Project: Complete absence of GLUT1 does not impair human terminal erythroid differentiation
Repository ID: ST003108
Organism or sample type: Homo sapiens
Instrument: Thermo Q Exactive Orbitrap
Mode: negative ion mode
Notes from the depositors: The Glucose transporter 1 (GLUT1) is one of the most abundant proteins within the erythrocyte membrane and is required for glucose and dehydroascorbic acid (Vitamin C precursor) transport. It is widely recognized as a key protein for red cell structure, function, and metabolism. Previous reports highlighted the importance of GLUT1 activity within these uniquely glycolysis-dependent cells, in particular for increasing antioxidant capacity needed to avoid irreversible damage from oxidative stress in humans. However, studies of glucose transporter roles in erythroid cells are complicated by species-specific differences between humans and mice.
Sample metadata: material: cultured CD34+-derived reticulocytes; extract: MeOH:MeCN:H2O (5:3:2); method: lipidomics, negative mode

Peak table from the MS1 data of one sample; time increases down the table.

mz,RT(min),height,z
373.0453,2.04,1.9e4,-
420.2426,2.04,1.8e4,-
251.1288,2.04,1.4e4,-
164.0707,2.04,1.4e4,-
250.1559,2.04,1.1e4,-
182.1178,2.04,9.4e3,-
347.2228,2.05,3.3e4,-
489.3431,2.05,2.4e4,-
436.3432,2.05,2.0e4,-
408.1424,2.05,2.2e4,-
157.0608,2.05,1.5e4,-
619.2891,2.06,1.3e5,-
392.1477,2.06,2.9e4,-
547.3066,2.06,2.7e4,-
299.2228,2.06,2.7e4,-
445.3169,2.06,1.6e4,-
407.2652,2.06,1.5e4,-
1159.1683,2.06,1.2e4,-
429.3334,2.07,6.4e4,-
429.3009,2.07,3.6e4,-
632.1726,2.07,3.2e4,-
595.2895,2.07,2.8e4,-
514.6730,2.07,1.9e4,-
421.2266,2.08,1.1e5,1
211.1698,2.08,4.8e4,-
321.2435,2.08,4.6e4,-
375.2907,2.08,1.9e4,-
648.1678,2.08,1.5e4,-
615.1700,2.08,1.3e4,-
674.1836,2.09,1.0e5,1
337.1845,2.09,5.2e4,-
281.1736,2.09,3.8e4,-
352.1155,2.09,2.8e4,-
174.9331,2.09,2.4e4,-
368.1113,2.09,1.9e4,-
150.0008,2.09,1.7e4,-
761.3910,2.10,7.1e4,1
611.0370,2.10,5.6e4,-
323.1897,2.10,3.5e4,-
585.3439,2.10,2.9e4,-
